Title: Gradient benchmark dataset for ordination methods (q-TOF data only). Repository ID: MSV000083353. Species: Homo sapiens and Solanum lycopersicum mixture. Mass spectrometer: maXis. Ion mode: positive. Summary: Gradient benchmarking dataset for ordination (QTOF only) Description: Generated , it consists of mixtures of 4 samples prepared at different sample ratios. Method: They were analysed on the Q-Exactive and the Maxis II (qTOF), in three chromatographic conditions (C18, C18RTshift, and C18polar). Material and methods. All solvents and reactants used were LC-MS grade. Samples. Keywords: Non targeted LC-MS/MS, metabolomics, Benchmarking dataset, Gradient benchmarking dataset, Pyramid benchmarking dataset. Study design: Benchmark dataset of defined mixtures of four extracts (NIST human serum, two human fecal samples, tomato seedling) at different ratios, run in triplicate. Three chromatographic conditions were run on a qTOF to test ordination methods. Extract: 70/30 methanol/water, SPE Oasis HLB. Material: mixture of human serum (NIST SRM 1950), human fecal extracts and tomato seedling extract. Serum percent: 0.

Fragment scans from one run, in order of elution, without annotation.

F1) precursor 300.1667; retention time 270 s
MZ: 103.055; 115.053; 131.049; 138.091; 141.069; 142.074; 149.059; 169.064; 170.066; 187.075; 197.058; 215.072; 216.079; 226.216
Int.: 741; 522; 1038; 1000; 7671; 649; 444; 10000; 1504; 1370; 2336; 1816; 441; 614

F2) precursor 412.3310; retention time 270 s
MZ: 109.099; 149.129; 159.081; 161.096; 161.131; 173.098; 175.107; 213.117; 269.189; 270.187; 273.215; 394.311; 395.322; 398.337
Int.: 1609; 3953; 1256; 1660; 1599; 1308; 1577; 1297; 10000; 2106; 1567; 9454; 2987; 1587

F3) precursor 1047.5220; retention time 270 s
MZ: 145.047; 163.061; 295.102; 297.219; 315.232; 325.116; 411.288; 412.294; 429.299; 430.302; 431.312; 477.287; 591.354; 592.355
Int.: 753; 450; 693; 469; 1982; 729; 1768; 502; 10000; 2888; 718; 453; 2428; 1128

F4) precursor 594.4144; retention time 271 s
MZ: 84.081; 93.070; 95.084; 105.069; 107.084; 109.100; 121.099; 144.101; 163.146; 288.146; 304.140; 305.146; 306.155; 307.158
Int.: 1445; 1122; 633; 549; 1316; 970; 999; 2825; 615; 875; 3960; 502; 10000; 1445

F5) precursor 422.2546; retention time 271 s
MZ: 108.082; 126.092; 130.064; 131.067; 138.093; 150.091; 168.102; 169.107; 180.102; 181.105; 233.162; 293.186; 294.185; 295.144
Int.: 455; 226; 10000; 859; 167; 421; 4436; 529; 3647; 397; 219; 777; 143; 374

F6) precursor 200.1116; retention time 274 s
MZ: 97.099; 106.064; 107.072; 108.044; 109.051; 110.053; 154.064; 156.085; 165.075; 168.077; 180.079; 181.095; 185.082; 198.088
Int.: 149; 1089; 1763; 1934; 10000; 837; 259; 301; 322; 164; 412; 148; 459; 576

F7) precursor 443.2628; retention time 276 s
MZ: 99.052; 137.070; 163.079; 165.090; 191.103; 203.105; 270.109; 271.113; 287.136; 288.124; 319.192; 408.212; 426.233; 427.231
Int.: 1318; 10000; 1464; 2019; 903; 1161; 2496; 841; 1688; 1790; 1217; 2177; 3757; 1144

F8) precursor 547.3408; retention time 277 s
MZ: 126.090; 243.150; 255.150; 256.152; 257.163; 271.144; 362.222; 363.221; 404.236; 420.231; 422.243; 423.246; 424.249
Int.: 124; 130; 3547; 599; 151; 312; 253; 101; 146; 102; 10000; 2832; 325

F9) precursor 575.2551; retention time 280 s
MZ: 126.089; 127.073; 136.037; 142.074; 167.050; 179.097; 304.123; 312.082; 330.097; 331.104; 450.153; 451.158; 452.161; 455.179
Int.: 732; 583; 621; 461; 493; 515; 690; 599; 9922; 2144; 10000; 2588; 833; 626

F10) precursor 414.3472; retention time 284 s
MZ: 123.080; 124.112; 126.126; 149.132; 159.117; 161.132; 162.133; 253.194; 271.204; 272.208; 273.216; 396.326; 397.327; 398.336
Int.: 610; 705; 1576; 1533; 728; 10000; 942; 1340; 9982; 2313; 673; 6697; 2480; 649

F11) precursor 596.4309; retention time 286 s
MZ: 121.099; 123.044; 135.115; 137.134; 144.100; 149.131; 180.104; 181.109; 246.136; 304.140; 305.145; 306.155; 317.174; 470.256
Int.: 1364; 814; 834; 980; 1669; 1829; 974; 1586; 980; 6792; 1516; 10000; 793; 918

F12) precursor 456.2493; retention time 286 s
MZ: 135.081; 147.080; 149.094; 159.080; 161.096; 165.090; 175.113; 187.112; 188.112; 189.126; 257.188; 285.184; 303.194; 304.198
Int.: 813; 3589; 2430; 2603; 4004; 2489; 1201; 4365; 1165; 1815; 1050; 4287; 10000; 2617

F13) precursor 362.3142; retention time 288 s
MZ: 91.053; 92.058; 109.062; 270.242; 271.237; 357.253
Int.: 4060; 896; 503; 10000; 962; 443

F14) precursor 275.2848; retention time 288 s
MZ: 88.073; 102.089; 106.065; 106.085; 123.119; 203.909; 212.235; 230.248; 256.263; 257.272
Int.: 922; 1919; 858; 1745; 481; 539; 1298; 2324; 10000; 1073

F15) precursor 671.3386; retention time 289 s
MZ: 120.077; 179.107; 365.112; 409.159; 509.271; 532.203; 546.148; 602.022
Int.: 1323; 1216; 1477; 1462; 10000; 1400; 1247; 1570

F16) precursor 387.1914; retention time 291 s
MZ: 93.069; 104.044; 104.058; 105.070; 106.074; 121.063; 121.097; 132.083; 145.065; 153.078; 163.072; 169.101; 267.253; 303.179
Int.: 1025; 381; 446; 10000; 823; 2957; 515; 446; 441; 391; 368; 575; 409; 386

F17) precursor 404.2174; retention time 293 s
MZ: 93.069; 99.043; 103.055; 105.069; 106.071; 111.046; 117.056; 121.064; 122.069; 147.047; 166.040; 203.025; 247.936; 337.196
Int.: 2001; 440; 375; 10000; 876; 430; 516; 4685; 612; 399; 399; 543; 457; 406

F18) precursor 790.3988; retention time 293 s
MZ: 105.069; 106.072; 121.064; 129.049; 147.066; 213.105; 221.061; 267.118; 281.099; 387.177; 389.180; 407.232; 409.163; 410.161
Int.: 6211; 801; 3975; 1083; 1537; 665; 574; 1492; 559; 5615; 756; 983; 10000; 1315

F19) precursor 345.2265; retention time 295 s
MZ: 119.084; 146.059; 147.054; 161.071; 162.053; 184.075; 185.076; 187.087; 206.069; 207.076; 219.075; 284.200; 285.196; 286.201
Int.: 1170; 4343; 2646; 1425; 1589; 2505; 1176; 2074; 1705; 1016; 2102; 4956; 10000; 1862

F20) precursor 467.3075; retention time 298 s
MZ: 133.103; 147.115; 161.136; 175.150; 187.153; 201.161; 216.185; 219.134; 295.148; 365.267; 366.273; 389.265; 407.277; 408.276
Int.: 2797; 2263; 2713; 2447; 2031; 2978; 2197; 2879; 2797; 10000; 2845; 7821; 3928; 3678

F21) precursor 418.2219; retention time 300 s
MZ: 130.065; 131.068; 145.100; 152.068; 174.090; 229.134; 230.139; 263.086; 271.146; 273.156; 285.122; 289.155; 290.157; 301.154
Int.: 10000; 908; 632; 635; 484; 3250; 521; 649; 409; 538; 681; 7095; 1066; 3381

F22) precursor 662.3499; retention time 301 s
MZ: 121.064; 203.117; 204.116; 220.119; 294.148; 312.161; 323.167; 324.185; 339.207; 340.216; 341.086; 341.187; 342.190; 343.190
Int.: 7681; 1910; 608; 539; 403; 586; 440; 1144; 396; 398; 383; 10000; 2101; 626

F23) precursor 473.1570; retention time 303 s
MZ: 107.087; 109.098; 119.084; 121.102; 135.116; 159.112; 161.130; 173.129; 201.163; 205.119; 215.183; 217.170; 285.178; 361.133
Int.: 5000; 4664; 7630; 4621; 7460; 5128; 4621; 4872; 5553; 5553; 6613; 4579; 4536; 10000

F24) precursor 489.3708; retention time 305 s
MZ: 145.101; 161.133; 173.131; 175.150; 177.164; 187.148; 189.165; 201.163; 203.175; 205.158; 206.162; 219.174; 407.329; 425.341
Int.: 2578; 2291; 2092; 2406; 3225; 4167; 5479; 8242; 2402; 10000; 2163; 4089; 5669; 2534

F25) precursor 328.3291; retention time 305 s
MZ: 105.060; 123.044; 128.984; 150.069; 155.036; 170.155; 173.102; 185.055; 186.222; 188.165; 189.165; 208.165; 224.159
Int.: 1598; 3799; 1088; 1074; 1088; 3250; 1276; 1771; 10000; 8966; 1114; 1369; 1034

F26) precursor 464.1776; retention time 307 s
MZ: 147.111; 201.083; 254.110; 256.125; 258.144; 268.123; 270.140; 271.144; 282.139; 296.155; 297.158; 298.164; 332.261; 386.185
Int.: 1459; 1415; 2017; 2829; 1445; 3175; 10000; 2356; 6042; 4417; 2371; 2084; 2844; 3544

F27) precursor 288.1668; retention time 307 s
MZ: 97.048; 105.003; 128.062; 135.043; 136.046; 138.091; 151.082; 220.885
Int.: 301; 298; 285; 10000; 708; 2578; 294; 301

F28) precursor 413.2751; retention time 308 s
MZ: 135.120; 143.083; 147.112; 161.093; 161.134; 187.144; 213.168; 235.126; 269.188; 271.208; 271.227; 285.187; 287.206; 294.245
Int.: 4432; 4360; 5248; 4324; 6382; 4716; 4288; 4288; 6734; 8971; 9892; 10000; 4608; 5496

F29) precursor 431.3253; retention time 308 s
MZ: 145.101; 147.116; 159.115; 161.134; 173.131; 175.110; 253.195; 254.202; 255.209; 271.206; 272.204; 281.224; 289.218; 299.240
Int.: 2122; 2045; 2112; 2104; 1794; 2018; 7358; 1565; 1808; 10000; 2258; 1989; 3574; 1638

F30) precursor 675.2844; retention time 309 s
MZ: 498.184; 515.195; 555.188; 557.191; 573.199; 574.207; 643.235; 644.236; 645.220; 645.254; 660.238; 661.197; 661.249; 662.240
Int.: 1157; 885; 2487; 1337; 1053; 801; 1557; 2650; 1732; 1577; 10000; 924; 2823; 3199

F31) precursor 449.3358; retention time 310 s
MZ: 121.098; 145.101; 147.115; 159.117; 160.076; 161.078; 173.132; 253.197; 254.197; 269.192; 271.206; 272.208; 289.215; 413.306
Int.: 702; 775; 1982; 1158; 1536; 887; 1471; 3840; 1238; 986; 10000; 1498; 4653; 825

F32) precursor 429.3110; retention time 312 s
MZ: 105.069; 107.085; 133.063; 147.115; 151.072; 171.116; 197.131; 227.182; 253.188; 255.205; 273.224; 279.206; 367.290; 413.295
Int.: 789; 812; 10000; 1057; 967; 817; 764; 792; 789; 947; 1447; 723; 878; 967

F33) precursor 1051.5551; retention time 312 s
MZ: 97.028; 115.038; 145.050; 163.059; 259.080; 271.205; 289.216; 290.222; 295.103; 325.113; 415.320; 416.324; 433.330; 434.334
Int.: 1229; 1407; 3640; 5288; 1086; 963; 3899; 872; 3091; 1821; 7051; 2175; 10000; 2598

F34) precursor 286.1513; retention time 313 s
MZ: 115.053; 116.058; 135.044; 136.047; 143.048; 144.052; 151.098; 159.044; 171.044; 172.047; 173.060; 201.054; 202.058; 203.057
Int.: 1738; 191; 2515; 237; 2129; 268; 329; 464; 2146; 265; 965; 10000; 1517; 171

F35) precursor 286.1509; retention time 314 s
MZ: 115.053; 116.056; 135.043; 136.046; 143.048; 144.051; 151.098; 159.044; 171.043; 172.048; 173.060; 201.054; 202.058; 203.060
Int.: 2289; 207; 2366; 204; 2413; 290; 282; 613; 2163; 174; 878; 10000; 1337; 139

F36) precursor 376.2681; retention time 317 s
MZ: 126.055; 208.144; 209.128; 210.131; 218.128; 219.113; 275.175; 276.179; 292.202; 293.187; 294.188; 302.186; 303.189; 358.252
Int.: 832; 2035; 7498; 917; 3931; 1039; 4193; 829; 9618; 5977; 1181; 10000; 2203; 710

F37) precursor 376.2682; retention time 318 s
MZ: 208.143; 209.128; 210.115; 210.128; 218.128; 219.112; 275.176; 292.201; 293.187; 294.189; 302.186; 303.190; 357.279; 358.247
Int.: 2301; 7688; 805; 806; 2924; 1283; 4285; 9995; 5220; 841; 10000; 1665; 875; 837

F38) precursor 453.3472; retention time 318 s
MZ: 107.084; 109.099; 121.100; 133.101; 145.100; 159.116; 173.131; 175.148; 187.150; 189.163; 201.163; 213.164; 215.178; 219.174
Int.: 2634; 1986; 2559; 2340; 2284; 4336; 2117; 2358; 2498; 5723; 10000; 4067; 4177; 2379

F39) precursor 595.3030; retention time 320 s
MZ: 105.068; 107.083; 109.099; 121.103; 135.119; 145.101; 149.131; 159.115; 163.146; 308.126; 309.125; 335.258; 336.259; 337.262
Int.: 336; 405; 286; 350; 425; 343; 256; 296; 266; 1792; 370; 10000; 2089; 259

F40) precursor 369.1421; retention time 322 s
MZ: 117.032; 136.051; 137.057; 145.028; 146.033; 149.059; 161.059; 177.054; 178.059; 219.067; 221.058; 225.092; 253.086; 285.113
Int.: 1145; 770; 468; 7163; 789; 746; 1702; 10000; 1061; 580; 717; 914; 2659; 1490

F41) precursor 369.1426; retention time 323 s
MZ: 117.033; 136.051; 145.028; 146.033; 149.059; 151.075; 161.059; 177.054; 178.057; 219.064; 221.059; 225.091; 253.085; 285.111
Int.: 1454; 495; 7085; 781; 1136; 555; 1842; 10000; 964; 500; 472; 898; 2032; 1296

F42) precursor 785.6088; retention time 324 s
MZ: 135.116; 221.150; 229.162; 235.167; 247.167; 339.269; 357.277; 358.283; 359.291; 391.113; 392.120; 415.282; 416.283; 639.104
Int.: 743; 731; 792; 731; 1062; 1885; 10000; 3345; 779; 3279; 1240; 9043; 1842; 712

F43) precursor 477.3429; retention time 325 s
MZ: 121.065; 135.117; 141.065; 142.067; 149.098; 151.076; 165.086; 203.113; 205.118; 304.260; 339.214; 417.310; 418.313; 475.300
Int.: 448; 353; 10000; 347; 484; 1024; 338; 362; 475; 404; 345; 1897; 778; 1781

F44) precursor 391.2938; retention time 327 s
MZ: 145.100; 147.116; 149.132; 159.116; 161.131; 199.148; 201.163; 213.164; 215.179; 227.180; 309.257; 310.260; 337.252; 355.262
Int.: 6392; 1488; 2208; 1580; 1256; 3501; 2449; 2437; 2493; 1627; 10000; 2134; 1780; 4624

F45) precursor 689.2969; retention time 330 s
MZ: 191.026; 377.263; 557.203; 558.167; 602.032; 630.240; 649.988; 657.249; 658.263; 659.272; 660.274; 671.268; 672.277; 676.262
Int.: 1044; 1405; 1463; 878; 2068; 1912; 966; 5357; 10000; 5179; 2585; 7239; 2332; 888

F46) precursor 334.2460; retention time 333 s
MZ: 86.095; 87.097; 92.018; 93.071; 95.085; 107.051; 112.074; 119.083; 123.043; 124.047; 140.105; 149.059; 151.073; 156.139
Int.: 2966; 691; 533; 711; 736; 1056; 1091; 569; 10000; 924; 513; 493; 508; 731

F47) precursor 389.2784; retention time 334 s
MZ: 107.085; 133.100; 145.101; 147.116; 159.115; 161.131; 197.132; 199.147; 211.149; 213.164; 215.179; 307.243; 325.251; 353.246
Int.: 2113; 2332; 4900; 10000; 2664; 3010; 2551; 5083; 3052; 3718; 2146; 3862; 9409; 2944

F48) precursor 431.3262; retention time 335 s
MZ: 131.085; 143.084; 145.100; 147.115; 157.102; 159.117; 171.115; 197.132; 225.165; 251.182; 269.191; 287.201; 377.283; 395.292
Int.: 3240; 3330; 6899; 4285; 3647; 3232; 3767; 4170; 5259; 3145; 4558; 3667; 3704; 10000

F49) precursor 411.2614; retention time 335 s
MZ: 119.090; 145.097; 151.077; 177.094; 185.137; 190.093; 195.103; 197.104; 197.134; 251.183; 264.167; 269.196; 353.239; 395.293
Int.: 4018; 4438; 3978; 4814; 3725; 3850; 5737; 4563; 10000; 4771; 4939; 5694; 5609; 7073

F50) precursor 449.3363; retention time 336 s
MZ: 135.116; 145.098; 159.118; 175.147; 177.091; 187.146; 189.162; 281.227; 299.236; 305.211; 306.214; 317.247; 318.250; 413.304
Int.: 1262; 1552; 1642; 1322; 1769; 1225; 3708; 2397; 2267; 10000; 1813; 3372; 1166; 1076

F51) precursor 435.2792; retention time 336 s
MZ: 133.099; 145.100; 159.116; 169.098; 211.147; 237.164; 270.194; 333.240; 357.237; 360.123; 361.129; 373.236; 375.243; 433.251
Int.: 1247; 1915; 1334; 1347; 1741; 1380; 1388; 1994; 1261; 10000; 3123; 1280; 1695; 1828

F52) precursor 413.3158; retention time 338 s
MZ: 107.083; 117.067; 119.085; 120.089; 135.080; 145.099; 183.115; 197.132; 211.152; 263.160; 269.197; 273.215; 395.297; 396.289
Int.: 1060; 755; 10000; 884; 884; 1110; 901; 1722; 822; 747; 868; 764; 1248; 801

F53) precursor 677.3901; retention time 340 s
MZ: 95.085; 121.099; 135.117; 149.132; 159.117; 161.132; 163.147; 173.133; 187.148; 243.210; 261.221; 262.225; 335.257; 353.268
Int.: 743; 836; 1124; 1324; 887; 728; 793; 1090; 872; 2358; 10000; 1896; 1992; 1593

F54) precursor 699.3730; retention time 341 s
MZ: 149.015; 228.059; 277.137; 347.091; 358.170; 358.660; 359.161; 365.108; 413.261; 414.271; 421.133; 437.198; 537.302; 538.306
Int.: 437; 475; 593; 607; 690; 739; 432; 1841; 570; 452; 952; 843; 10000; 3397

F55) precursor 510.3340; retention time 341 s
MZ: 133.101; 147.117; 149.132; 159.116; 173.131; 187.147; 201.163; 215.180; 218.082; 236.092; 321.256; 339.268; 492.311; 493.314
Int.: 2488; 3574; 2428; 2454; 2280; 2625; 6182; 5967; 4141; 10000; 3396; 5625; 7349; 3564

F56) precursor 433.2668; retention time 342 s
MZ: 119.085; 135.080; 137.057; 157.102; 161.131; 187.148; 189.164; 201.166; 289.216; 321.122; 331.223; 355.222; 373.229; 375.246
Int.: 3638; 1460; 3336; 1553; 3221; 1819; 1517; 1726; 2259; 1610; 10000; 2050; 1819; 1819

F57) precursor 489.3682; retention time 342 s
MZ: 121.100; 131.086; 133.099; 135.116; 147.116; 162.113; 163.111; 177.164; 187.147; 189.161; 196.062; 201.163; 205.157; 219.173
Int.: 1616; 2178; 1862; 1841; 6548; 3340; 1770; 2646; 6289; 1888; 2954; 10000; 9985; 3325

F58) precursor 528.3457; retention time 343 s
MZ: 135.116; 136.038; 147.115; 175.146; 187.148; 201.163; 211.147; 215.181; 218.082; 236.092; 321.257; 339.270; 492.313; 493.313
Int.: 3127; 2839; 3513; 2627; 4785; 6924; 3188; 4873; 3113; 9917; 4270; 7466; 10000; 2747

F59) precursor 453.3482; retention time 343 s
MZ: 119.085; 121.099; 133.102; 135.116; 149.134; 159.115; 173.133; 177.164; 187.147; 189.159; 191.179; 201.166; 205.158; 294.245
Int.: 2272; 2214; 2517; 2157; 2983; 2028; 2795; 5703; 6465; 1891; 2825; 4939; 10000; 4839

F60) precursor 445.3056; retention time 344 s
MZ: 165.126; 173.096; 181.120; 227.143; 265.157; 283.168; 301.180; 311.202; 313.217; 331.226; 391.263; 409.274; 427.284; 428.287
Int.: 2168; 3010; 2181; 2399; 2603; 2118; 2693; 2590; 2042; 2957; 2064; 5630; 10000; 2629
